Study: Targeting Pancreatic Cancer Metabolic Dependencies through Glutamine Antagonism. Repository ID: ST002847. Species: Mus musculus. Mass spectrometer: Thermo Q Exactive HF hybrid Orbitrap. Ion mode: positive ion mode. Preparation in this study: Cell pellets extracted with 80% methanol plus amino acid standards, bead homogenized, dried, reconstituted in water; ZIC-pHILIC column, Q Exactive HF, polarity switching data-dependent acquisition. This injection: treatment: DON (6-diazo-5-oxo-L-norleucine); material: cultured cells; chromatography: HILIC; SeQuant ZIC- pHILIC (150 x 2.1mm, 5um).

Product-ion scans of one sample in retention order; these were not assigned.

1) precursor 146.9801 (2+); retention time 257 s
64.9280 (62), 78.0468 (14), 78.0565 (27), 78.0618 (12), 78.0668 (16), 78.0721 (22), 78.0790 (31), 78.0919 (17), 121.9664 (27), 121.9857 (54), 121.9997 (14), 122.0108 (26), 122.0244 (14), 123.9646 (100)

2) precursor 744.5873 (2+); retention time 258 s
56.0502 (1), 60.0815 (3), 71.0737 (6), 78.0562 (1), 78.0824 (1), 86.0971 (21), 98.9847 (9), 104.1074 (3), 121.9791 (1), 122.0076 (1), 125.0000 (19), 184.0733 (100), 603.5302 (2), 744.5894 (42)

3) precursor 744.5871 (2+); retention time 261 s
60.0816 (3), 71.0737 (7), 78.0587 (2), 78.0814 (2), 86.0971 (24), 98.9847 (10), 104.1073 (3), 121.9618 (2), 121.9870 (2), 122.0048 (1), 125.0000 (22), 184.0733 (100), 603.5317 (2), 744.5891 (44)

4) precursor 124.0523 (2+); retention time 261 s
53.0392 (2), 54.0427 (5), 78.0599 (2), 78.0707 (2), 79.0379 (5), 80.0502 (27), 81.0535 (100), 96.0449 (10), 97.0482 (32), 107.0325 (6), 121.9654 (2), 121.9860 (3), 121.9951 (2), 122.0025 (2)

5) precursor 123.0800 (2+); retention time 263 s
53.0394 (5), 78.0346 (8), 78.0546 (2), 78.0666 (2), 78.0749 (2), 80.0502 (100), 96.0450 (30), 106.0293 (5)

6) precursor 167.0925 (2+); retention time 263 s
78.0528 (7), 78.0584 (16), 78.0697 (11), 78.0736 (12), 78.0791 (16), 78.0881 (10), 81.0454 (65), 121.9618 (17), 121.9848 (18), 121.9917 (10), 122.0036 (17), 122.0717 (26), 139.0978 (60), 167.0928 (100)

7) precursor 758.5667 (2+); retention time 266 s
56.0504 (1), 60.0816 (4), 71.0737 (6), 78.0584 (1), 78.0699 (1), 86.0971 (21), 98.9846 (10), 104.1074 (2), 121.9582 (1), 121.9801 (1), 122.0077 (1), 125.0000 (18), 184.0733 (100), 758.5698 (40)

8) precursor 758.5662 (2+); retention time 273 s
60.0816 (3), 71.0737 (6), 78.0589 (2), 78.0691 (1), 78.0824 (2), 86.0971 (21), 98.9847 (10), 104.1073 (2), 121.9880 (1), 122.0023 (1), 125.0000 (18), 184.0734 (100), 758.5707 (42)

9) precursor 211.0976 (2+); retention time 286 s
78.0608 (5), 78.0723 (5), 78.0808 (4), 78.0893 (2), 121.9612 (5), 121.9854 (7), 122.0012 (2), 122.0117 (4), 167.0605 (2), 183.0788 (2), 184.0871 (5), 194.0721 (7), 211.0978 (100), 214.2339 (2)

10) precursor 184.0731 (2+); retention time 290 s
78.0577 (27), 78.0674 (12), 78.0728 (36), 78.0799 (15), 78.0852 (29), 86.0971 (46), 98.9847 (23), 121.9634 (33), 121.9820 (32), 121.9981 (14), 122.0061 (25), 122.0294 (12), 124.9996 (29), 184.0733 (100)

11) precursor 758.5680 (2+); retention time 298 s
56.0502 (1), 60.0816 (3), 71.0738 (6), 78.0691 (1), 78.0789 (1), 86.0971 (19), 98.9848 (9), 104.1075 (2), 121.9627 (1), 121.9859 (2), 122.0043 (1), 125.0001 (18), 184.0734 (100), 758.5704 (39)

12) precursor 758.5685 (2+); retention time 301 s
56.0502 (1), 60.0816 (4), 71.0737 (6), 78.0569 (1), 78.0725 (1), 78.0833 (1), 86.0970 (24), 98.9847 (10), 104.1073 (2), 121.9605 (2), 121.9929 (2), 124.9999 (20), 184.0733 (100), 758.5703 (41)

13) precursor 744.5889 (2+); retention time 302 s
56.0501 (1), 60.0816 (3), 71.0737 (7), 78.0595 (2), 78.0670 (1), 86.0971 (23), 98.9847 (10), 104.1075 (3), 121.9800 (2), 122.0007 (1), 125.0000 (20), 184.0734 (100), 603.5320 (2), 744.5892 (47)

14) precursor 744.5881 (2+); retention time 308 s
60.0816 (3), 71.0737 (6), 78.0608 (2), 78.0714 (2), 78.0836 (2), 86.0971 (20), 98.9847 (11), 104.1073 (2), 121.9652 (2), 121.9847 (2), 122.0102 (2), 125.0000 (19), 184.0734 (100), 744.5892 (45)

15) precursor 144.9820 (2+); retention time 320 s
62.9299 (49), 78.0487 (7), 78.0554 (7), 78.0616 (13), 78.0690 (9), 78.0778 (13), 78.0842 (10), 78.0885 (7), 78.0940 (10), 121.9667 (100), 121.9859 (24), 121.9948 (8), 122.0075 (18), 144.9821 (10)

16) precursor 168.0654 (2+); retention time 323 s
67.0552 (11), 78.0496 (8), 78.0613 (21), 78.0729 (15), 78.0820 (25), 94.0657 (14), 108.2163 (8), 121.9424 (9), 121.9641 (26), 121.9856 (34), 122.0036 (16), 122.0305 (9), 150.0551 (100), 168.0674 (98)

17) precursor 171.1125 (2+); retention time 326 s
78.0570 (9), 78.0624 (6), 78.0682 (5), 78.0735 (6), 78.0772 (6), 78.0822 (12), 84.0813 (6), 121.9637 (12), 121.9836 (15), 122.0000 (8), 122.0108 (12), 125.1075 (64), 153.0739 (6), 171.1127 (100)

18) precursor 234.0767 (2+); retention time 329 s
78.0598 (33), 78.0653 (17), 78.0731 (39), 78.0844 (44), 78.0958 (25), 108.5823 (16), 112.0744 (18), 121.9673 (44), 121.9835 (27), 121.9950 (32), 122.0061 (19), 122.0167 (24), 144.9930 (100), 234.0772 (89)

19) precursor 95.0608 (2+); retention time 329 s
54.0347 (7), 54.2222 (2), 68.0503 (22), 78.0464 (3), 78.0549 (3), 78.0592 (11), 78.0672 (3), 78.0727 (8), 78.0825 (9), 78.0934 (4), 81.9970 (2), 95.0610 (100), 108.0852 (2), 108.0925 (3)

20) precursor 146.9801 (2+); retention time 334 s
64.9281 (47), 78.0508 (17), 78.0639 (24), 78.0714 (30), 78.0813 (34), 78.0913 (24), 121.9448 (17), 121.9700 (34), 121.9845 (34), 122.0036 (34), 122.0155 (21), 122.0241 (17), 122.0348 (16), 123.9646 (100)

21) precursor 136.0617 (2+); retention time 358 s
78.0597 (6), 78.0722 (7), 78.0814 (7), 78.0905 (3), 92.0251 (3), 119.0356 (14), 121.9559 (3), 121.9659 (5), 121.9712 (4), 121.9791 (4), 121.9904 (7), 122.0083 (6), 126.5118 (3), 136.0619 (100)

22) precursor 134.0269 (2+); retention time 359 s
58.9957 (10), 78.0444 (7), 78.0522 (11), 78.0564 (11), 78.0643 (13), 78.0690 (15), 78.0790 (15), 78.0850 (12), 88.0222 (100), 121.9614 (18), 121.9773 (8), 121.9881 (24), 122.0065 (21), 134.0269 (9)

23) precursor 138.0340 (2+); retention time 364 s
61.0027 (15), 78.0577 (20), 78.0708 (29), 78.0800 (22), 78.0853 (13), 78.0947 (13), 91.0259 (100), 109.1986 (10), 121.9585 (14), 121.9691 (12), 121.9823 (34), 122.0018 (18), 122.0130 (18), 138.0344 (12)

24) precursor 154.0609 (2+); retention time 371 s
54.0346 (3), 78.0575 (8), 78.0667 (6), 78.0731 (7), 78.0794 (6), 78.0919 (4), 80.0503 (3), 121.9533 (4), 121.9626 (9), 121.9822 (11), 122.0071 (10), 126.0663 (7), 126.4696 (3), 154.0611 (100)

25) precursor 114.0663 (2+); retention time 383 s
69.0708 (10), 78.0589 (17), 78.0672 (9), 78.0736 (15), 78.0836 (14), 78.0936 (8), 79.0550 (10), 86.0721 (14), 96.0817 (7), 114.0666 (100), 121.9674 (13), 121.9821 (22), 121.9952 (14), 122.0030 (13)

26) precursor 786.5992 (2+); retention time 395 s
56.0503 (1), 60.0816 (3), 71.0737 (7), 86.0971 (22), 98.9847 (9), 104.1075 (2), 122.0050 (1), 125.0000 (19), 184.0733 (100), 786.6000 (34)

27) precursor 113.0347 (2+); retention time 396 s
70.0295 (54), 78.0567 (8), 78.0665 (5), 78.0747 (6), 78.0799 (8), 95.0246 (5), 95.0608 (5), 96.0086 (43), 113.0349 (100), 121.9561 (8), 121.9766 (6), 121.9877 (5), 121.9938 (6), 122.0031 (7)

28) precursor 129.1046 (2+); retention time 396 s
57.0528 (6), 78.0576 (15), 78.0691 (12), 78.0804 (17), 78.0934 (5), 98.0784 (9), 100.0938 (12), 101.0699 (12), 111.0815 (63), 121.9539 (7), 121.9648 (11), 121.9828 (20), 122.0091 (11), 129.1048 (100)

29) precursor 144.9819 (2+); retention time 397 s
62.9299 (48), 78.0482 (8), 78.0572 (14), 78.0629 (8), 78.0724 (10), 78.0788 (13), 78.0845 (6), 78.0913 (8), 121.9660 (100), 121.9845 (25), 121.9938 (7), 122.0066 (19), 122.0309 (6), 144.9817 (5)

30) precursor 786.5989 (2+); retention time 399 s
56.0503 (1), 60.0816 (4), 71.0737 (6), 86.0971 (22), 98.9847 (9), 104.1074 (2), 121.9869 (2), 122.0086 (1), 125.0000 (19), 184.0734 (100), 786.6002 (38)

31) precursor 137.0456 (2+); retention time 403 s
55.0299 (2), 78.0590 (2), 78.0667 (2), 78.0772 (2), 78.0871 (2), 82.0407 (3), 94.0405 (5), 110.0353 (11), 119.0355 (11), 121.9383 (1), 121.9642 (2), 121.9795 (3), 122.0003 (3), 137.0458 (100)

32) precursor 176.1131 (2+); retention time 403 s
78.0589 (2), 78.0700 (2), 78.0832 (1), 85.0746 (2), 98.0782 (2), 100.0937 (2), 101.0701 (2), 111.0814 (19), 114.0731 (2), 121.9889 (2), 122.0040 (2), 129.1048 (100), 140.0794 (3), 176.1137 (4)

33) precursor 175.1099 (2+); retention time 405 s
78.0564 (7), 78.0620 (10), 78.0646 (8), 78.0747 (11), 78.0831 (16), 110.0782 (17), 121.9605 (12), 121.9770 (8), 121.9845 (19), 121.9965 (10), 122.0146 (11), 122.0315 (6), 128.1013 (100), 129.1048 (8)

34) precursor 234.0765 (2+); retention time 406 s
78.0463 (7), 78.0577 (11), 78.0632 (6), 78.0695 (13), 78.0845 (15), 78.0936 (7), 109.1584 (6), 112.0737 (24), 121.9428 (6), 121.9644 (19), 121.9886 (23), 122.0063 (15), 144.9930 (100), 234.0770 (96)

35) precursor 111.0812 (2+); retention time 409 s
57.0527 (11), 78.0574 (7), 78.0621 (9), 78.0703 (7), 78.0769 (17), 78.0873 (9), 83.0594 (6), 101.0697 (45), 111.0814 (100), 121.9551 (6), 121.9894 (16), 122.0029 (14), 122.0109 (8), 122.0233 (6)

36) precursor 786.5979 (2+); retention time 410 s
56.0504 (1), 60.0816 (4), 71.0737 (7), 78.0833 (1), 86.0971 (22), 98.9847 (10), 104.1074 (3), 122.0111 (1), 125.0000 (19), 184.0733 (100), 786.5999 (37)

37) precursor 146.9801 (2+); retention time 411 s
64.9281 (63), 78.0509 (20), 78.0616 (43), 78.0742 (41), 78.0793 (23), 78.0832 (39), 78.0892 (23), 78.0971 (16), 121.9439 (15), 121.9669 (52), 121.9891 (61), 122.0000 (40), 122.0345 (15), 123.9646 (100)

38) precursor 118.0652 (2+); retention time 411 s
53.0396 (19), 78.0599 (59), 78.0720 (60), 78.0822 (60), 78.0920 (25), 95.0497 (91), 105.0453 (38), 107.9990 (19), 118.0656 (100), 121.9640 (59), 121.9878 (86), 122.0075 (55), 122.0267 (18), 125.9718 (23)

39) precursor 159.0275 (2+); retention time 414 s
78.0503 (26), 78.0604 (29), 78.0656 (53), 78.0753 (53), 78.0802 (67), 78.0878 (40), 78.0931 (40), 121.9417 (22), 121.9718 (59), 121.9909 (100), 122.0006 (61), 122.0156 (53), 122.0249 (39), 159.0277 (76)

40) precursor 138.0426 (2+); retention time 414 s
55.0300 (20), 78.0646 (14), 78.0736 (25), 78.0847 (27), 82.0406 (17), 83.0440 (16), 94.0409 (14), 95.0440 (42), 110.0353 (25), 111.0390 (94), 120.0396 (100), 121.9672 (27), 121.9854 (21), 122.0085 (24)

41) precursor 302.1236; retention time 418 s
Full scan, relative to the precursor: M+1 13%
78.0488 (33), 78.0591 (64), 78.0698 (51), 78.0752 (38), 78.0830 (80), 78.0957 (36), 121.9396 (34), 121.9599 (37), 121.9705 (54), 121.9907 (100), 121.9992 (46), 122.0169 (38), 137.0455 (87), 212.2510 (64)

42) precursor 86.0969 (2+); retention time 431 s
54.2233 (14), 62.4158 (13), 71.0736 (20), 73.0321 (16), 78.0378 (14), 78.0478 (23), 78.0566 (33), 78.0623 (47), 78.0716 (61), 78.0836 (70), 78.0946 (29), 78.8272 (12), 86.0971 (100), 90.9125 (12)

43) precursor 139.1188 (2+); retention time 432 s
54.0348 (8), 78.0493 (8), 78.0597 (15), 78.0704 (15), 78.0758 (9), 78.0837 (16), 78.0894 (7), 81.0454 (100), 92.1108 (70), 121.9659 (17), 121.9853 (23), 121.9958 (12), 122.0101 (15), 122.0718 (44)

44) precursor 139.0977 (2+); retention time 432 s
54.0347 (9), 78.0583 (15), 78.0684 (11), 78.0740 (9), 78.0823 (16), 78.0939 (9), 81.0455 (100), 92.1109 (62), 121.9632 (16), 121.9844 (24), 122.0082 (15), 122.0717 (45), 126.1683 (7), 139.0981 (38)

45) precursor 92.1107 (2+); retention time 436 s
56.0131 (34), 78.0457 (23), 78.0572 (66), 78.0626 (26), 78.0696 (91), 78.0756 (44), 78.0794 (37), 78.0847 (48), 78.0936 (34), 92.1107 (100), 93.7916 (25), 94.4143 (24), 98.7151 (19), 108.9013 (18)

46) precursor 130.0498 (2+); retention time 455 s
56.0503 (6), 57.0708 (1), 78.0461 (2), 78.0604 (6), 78.0687 (2), 78.0740 (4), 78.0851 (5), 78.0954 (2), 84.0451 (100), 87.2964 (1), 121.9647 (5), 121.9909 (6), 122.0125 (5), 130.0499 (11)

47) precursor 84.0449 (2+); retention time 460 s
56.0503 (57), 68.1042 (2), 71.2025 (2), 78.0481 (5), 78.0543 (2), 78.0588 (12), 78.0701 (13), 78.0780 (7), 78.0833 (8), 78.0866 (3), 78.0914 (4), 84.0451 (100), 89.6027 (2), 93.7834 (2)

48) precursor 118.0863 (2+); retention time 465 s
58.0660 (32), 59.0738 (24), 78.0478 (2), 78.0550 (1), 78.0601 (5), 78.0726 (5), 78.0817 (5), 78.0917 (2), 109.1589 (2), 118.0866 (100), 121.9409 (2), 121.9631 (6), 121.9887 (7), 122.0071 (5)

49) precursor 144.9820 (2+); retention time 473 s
62.9299 (63), 78.0596 (20), 78.0677 (15), 78.0783 (19), 78.0843 (10), 78.0880 (13), 78.0952 (10), 121.9450 (7), 121.9671 (100), 121.9880 (24), 121.9960 (15), 122.0096 (17), 122.0306 (8), 144.9825 (12)

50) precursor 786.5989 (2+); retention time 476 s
60.0816 (4), 71.0737 (6), 78.0575 (1), 78.0696 (1), 78.0846 (1), 86.0971 (24), 98.9847 (10), 104.1072 (2), 121.9676 (1), 121.9908 (2), 122.0082 (2), 125.0000 (19), 184.0734 (100), 786.5999 (40)

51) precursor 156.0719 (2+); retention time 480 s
60.0574 (96), 63.0182 (63), 77.0280 (6), 78.0673 (6), 78.0768 (4), 78.0862 (5), 91.0404 (10), 107.0657 (24), 109.0637 (100), 121.9620 (5), 121.9857 (8), 121.9978 (4), 138.0486 (66), 156.0718 (11)

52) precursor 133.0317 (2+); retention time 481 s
57.0344 (6), 58.9958 (11), 61.0115 (67), 78.0581 (8), 78.0820 (12), 85.0114 (9), 85.0292 (10), 87.0269 (100), 87.1005 (8), 105.0010 (6), 121.9650 (10), 121.9869 (16), 122.0133 (8), 133.0319 (38)

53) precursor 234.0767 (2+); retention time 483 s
78.0560 (4), 78.0616 (11), 78.0721 (13), 78.0800 (4), 78.0854 (8), 78.0933 (4), 93.7850 (4), 112.0736 (20), 121.9676 (12), 121.9878 (18), 122.0138 (8), 144.9931 (100), 213.6070 (5), 234.0772 (88)

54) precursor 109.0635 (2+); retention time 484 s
60.0574 (41), 63.0182 (100), 78.0577 (5), 78.0623 (8), 78.0712 (5), 78.0781 (8), 78.0832 (3), 78.0902 (7), 121.9610 (4), 121.9714 (7), 121.9884 (9), 122.0027 (8), 122.0107 (5), 122.0249 (4)

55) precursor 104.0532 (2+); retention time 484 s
56.0503 (37), 61.0114 (100), 62.9297 (9), 78.0594 (8), 78.0646 (4), 78.0726 (10), 78.0838 (11), 78.0948 (6), 108.0145 (4), 121.9660 (10), 121.9740 (4), 121.9921 (10), 122.0132 (8), 122.0336 (4)

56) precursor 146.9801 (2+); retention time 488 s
64.9281 (50), 78.0486 (12), 78.0581 (34), 78.0732 (19), 78.0755 (12), 78.0796 (21), 78.0852 (22), 78.0920 (12), 121.9631 (40), 121.9802 (31), 121.9911 (20), 122.0041 (26), 122.0283 (12), 123.9646 (100)

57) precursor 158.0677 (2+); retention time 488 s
60.0574 (83), 65.0139 (59), 78.0573 (26), 78.0673 (13), 78.0724 (31), 78.0846 (25), 107.0658 (19), 108.4619 (13), 111.0594 (100), 121.9635 (37), 121.9816 (32), 121.9924 (17), 122.0051 (36), 140.0441 (60)

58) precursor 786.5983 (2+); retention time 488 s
60.0816 (4), 71.0737 (7), 78.0593 (2), 78.0706 (2), 78.0836 (2), 86.0971 (22), 98.9847 (10), 104.1075 (2), 121.9627 (2), 121.9829 (3), 122.0077 (2), 125.0000 (20), 184.0734 (100), 786.6003 (40)

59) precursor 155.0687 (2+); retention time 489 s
59.0540 (90), 60.0574 (42), 62.0150 (43), 63.0181 (60), 78.0627 (55), 78.0732 (49), 78.0810 (56), 78.0865 (33), 78.0943 (34), 108.0599 (94), 121.9691 (69), 121.9898 (81), 122.0048 (50), 137.0451 (100)

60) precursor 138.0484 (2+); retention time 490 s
60.0444 (7), 61.0025 (11), 63.0182 (69), 75.0136 (7), 78.0606 (7), 78.0743 (9), 78.0866 (8), 89.0249 (9), 89.0423 (13), 91.0403 (100), 121.9643 (7), 121.9910 (12), 122.0149 (9), 138.0485 (40)

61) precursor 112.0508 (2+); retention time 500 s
69.0455 (8), 78.0607 (6), 78.0742 (2), 78.0854 (5), 78.0961 (3), 94.0405 (4), 95.0246 (29), 95.0609 (19), 112.0509 (100), 121.9672 (6), 121.9823 (4), 121.9937 (3), 122.0045 (4), 122.0152 (4)

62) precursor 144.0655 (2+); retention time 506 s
70.0659 (40), 78.0512 (13), 78.0587 (13), 78.0644 (23), 78.0716 (32), 78.0821 (28), 98.0606 (100), 108.9846 (19), 116.0712 (13), 121.9706 (26), 121.9848 (35), 121.9964 (19), 122.0055 (25), 122.0164 (20)

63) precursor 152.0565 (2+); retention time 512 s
78.0475 (2), 78.0600 (8), 78.0734 (5), 78.0830 (7), 78.0936 (3), 108.4913 (3), 110.0353 (9), 121.9617 (7), 121.9865 (10), 122.0091 (7), 122.0172 (2), 128.0456 (6), 135.0301 (9), 152.0567 (100)

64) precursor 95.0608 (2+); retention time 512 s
54.0347 (11), 54.2103 (2), 54.2232 (3), 68.0502 (20), 78.0591 (7), 78.0646 (4), 78.0714 (10), 78.0768 (2), 78.0817 (5), 78.0872 (6), 78.0960 (3), 95.0609 (100), 108.0378 (4), 108.0453 (3)

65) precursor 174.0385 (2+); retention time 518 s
78.0531 (26), 78.0602 (56), 78.0730 (70), 78.0783 (26), 78.0840 (73), 78.0942 (22), 108.8317 (19), 121.9589 (19), 121.9691 (60), 121.9833 (39), 121.9945 (41), 122.0031 (46), 122.0151 (55), 174.0392 (100)

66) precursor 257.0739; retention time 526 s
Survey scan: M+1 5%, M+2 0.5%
78.0518 (1), 78.0638 (3), 78.0700 (1), 78.0758 (4), 78.0851 (4), 110.0716 (2), 121.9615 (2), 121.9721 (2), 121.9844 (3), 121.9960 (3), 122.0125 (3), 167.0433 (2), 213.0747 (2), 257.0743 (100)

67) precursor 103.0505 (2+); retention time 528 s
58.0297 (62), 75.0560 (97), 78.0489 (30), 78.0637 (80), 78.0731 (77), 78.0853 (98), 78.0972 (37), 86.0244 (87), 108.9452 (30), 121.9680 (93), 121.9872 (93), 121.9981 (35), 122.0124 (100), 122.0350 (36)

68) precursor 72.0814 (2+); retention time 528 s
53.0395 (4), 55.0551 (100), 56.0503 (7), 57.0581 (34), 72.0816 (69), 78.0298 (1), 78.0393 (1), 78.0565 (2), 78.0613 (4), 78.0696 (3), 78.0754 (5), 78.0820 (1), 78.0856 (6), 78.0970 (2)

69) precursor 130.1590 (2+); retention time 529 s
57.0708 (35), 74.0973 (30), 78.0605 (22), 78.0740 (24), 78.0845 (24), 78.0953 (9), 84.0814 (11), 121.9607 (9), 121.9710 (12), 121.9863 (30), 121.9993 (16), 122.0075 (16), 122.0179 (8), 130.1593 (100)

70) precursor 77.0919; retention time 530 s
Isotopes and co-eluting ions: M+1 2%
56.5397 (1), 57.0528 (4), 59.0685 (100), 60.0574 (4), 61.0652 (29), 61.3255 (1), 75.0832 (1), 77.0920 (50)

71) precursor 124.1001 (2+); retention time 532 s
59.0685 (24), 77.0920 (100), 78.0465 (2), 78.0599 (7), 78.0728 (7), 78.0837 (7), 78.0885 (2), 78.0943 (3), 121.9429 (2), 121.9670 (7), 121.9831 (4), 121.9942 (5), 122.0038 (2), 122.0146 (6)

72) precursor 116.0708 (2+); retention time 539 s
70.0659 (100), 78.0615 (2), 78.0713 (1), 78.0833 (2), 116.0709 (13), 121.9626 (2), 121.9817 (1), 121.9932 (1), 122.0072 (2)

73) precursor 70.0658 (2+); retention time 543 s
68.0503 (2), 70.0659 (100), 78.0596 (1), 78.0735 (1), 78.0839 (1)

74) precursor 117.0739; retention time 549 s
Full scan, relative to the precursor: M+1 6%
70.0659 (27), 71.0692 (100), 117.0744 (18)

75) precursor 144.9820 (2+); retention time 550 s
62.9299 (44), 78.0620 (15), 78.0724 (17), 78.0769 (9), 78.0846 (15), 78.0892 (6), 108.5430 (4), 108.5516 (7), 121.9664 (100), 121.9850 (21), 121.9956 (8), 122.0105 (16), 122.0192 (5), 144.9828 (5)

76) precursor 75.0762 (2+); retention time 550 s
73.0607 (2), 75.0764 (100), 78.0577 (1), 78.0709 (1), 78.0823 (1)

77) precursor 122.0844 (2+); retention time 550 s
75.0763 (100), 78.0719 (1), 122.0847 (16)

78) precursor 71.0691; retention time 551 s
69.0535 (2), 71.0692 (100)

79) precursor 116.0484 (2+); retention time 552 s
70.0659 (100), 121.9876 (1)

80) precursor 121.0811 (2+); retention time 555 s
55.6081 (1), 74.0732 (100), 74.0794 (27), 75.0764 (11), 78.0468 (2), 78.0511 (2), 78.0594 (8), 78.0732 (5), 78.0791 (3), 78.0843 (8), 78.0946 (4), 109.1837 (2), 110.4586 (2), 121.0808 (15)

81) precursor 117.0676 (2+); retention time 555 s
70.0659 (27), 71.0692 (100), 121.9864 (1)

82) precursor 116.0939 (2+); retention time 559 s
70.0659 (100)

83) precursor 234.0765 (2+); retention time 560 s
78.0496 (6), 78.0585 (8), 78.0736 (9), 78.0802 (5), 78.0855 (11), 78.0967 (4), 112.0739 (23), 121.9681 (12), 121.9856 (12), 122.0096 (13), 122.0321 (5), 144.9931 (100), 213.6207 (5), 234.0771 (92)

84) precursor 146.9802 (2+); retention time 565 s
64.9280 (53), 78.0612 (38), 78.0696 (15), 78.0752 (35), 78.0814 (17), 78.0871 (25), 91.0547 (26), 119.0494 (37), 121.9638 (31), 121.9822 (14), 121.9929 (50), 122.0050 (19), 122.0160 (27), 123.9645 (100)

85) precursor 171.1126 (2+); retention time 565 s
57.0581 (6), 78.0460 (6), 78.0553 (8), 78.0605 (9), 78.0700 (11), 78.0772 (10), 78.0815 (12), 84.0813 (10), 121.9578 (9), 121.9760 (8), 121.9870 (16), 122.0100 (11), 125.1075 (76), 171.1129 (100)

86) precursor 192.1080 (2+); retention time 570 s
78.0644 (3), 78.0789 (4), 98.0782 (46), 101.0697 (21), 114.0731 (4), 121.9654 (4), 121.9847 (3), 122.0092 (3), 127.0761 (23), 130.0676 (34), 145.0996 (100), 156.0743 (19), 174.0848 (54), 192.1082 (5)

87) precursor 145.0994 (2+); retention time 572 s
62.9299 (10), 78.0562 (7), 78.0603 (8), 78.0673 (9), 78.0716 (10), 78.0859 (12), 98.0783 (100), 114.0732 (12), 121.9667 (33), 121.9802 (6), 121.9895 (21), 122.0171 (7), 127.0760 (32), 145.0996 (31)

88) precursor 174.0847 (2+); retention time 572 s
57.0529 (5), 78.0640 (7), 78.0756 (8), 78.0837 (7), 98.0782 (19), 101.0698 (56), 111.0653 (6), 111.0816 (5), 121.9707 (6), 121.9931 (12), 122.0091 (6), 127.0763 (42), 130.0677 (100), 156.0744 (26)

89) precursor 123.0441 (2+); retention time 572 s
53.0395 (3), 67.0552 (3), 77.0394 (3), 78.0481 (3), 78.0584 (5), 78.0637 (4), 78.0691 (4), 78.0748 (8), 78.0823 (5), 80.0503 (5), 95.0497 (100), 105.0453 (8), 108.0942 (3), 123.0445 (20)

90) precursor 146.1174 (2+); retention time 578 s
60.0816 (43), 78.0627 (16), 78.0731 (21), 78.0777 (13), 78.0815 (10), 87.0447 (100), 100.0763 (48), 121.9606 (9), 121.9708 (11), 121.9812 (12), 121.9918 (26), 122.0071 (18), 122.0178 (9), 146.1176 (63)

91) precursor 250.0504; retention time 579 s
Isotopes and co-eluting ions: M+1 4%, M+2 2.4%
78.0483 (12), 78.0622 (35), 78.0710 (34), 78.0829 (35), 78.0899 (14), 121.9431 (13), 121.9605 (14), 121.9712 (25), 121.9886 (63), 122.0023 (13), 122.0106 (38), 160.9671 (65), 213.2332 (23), 250.0509 (100)
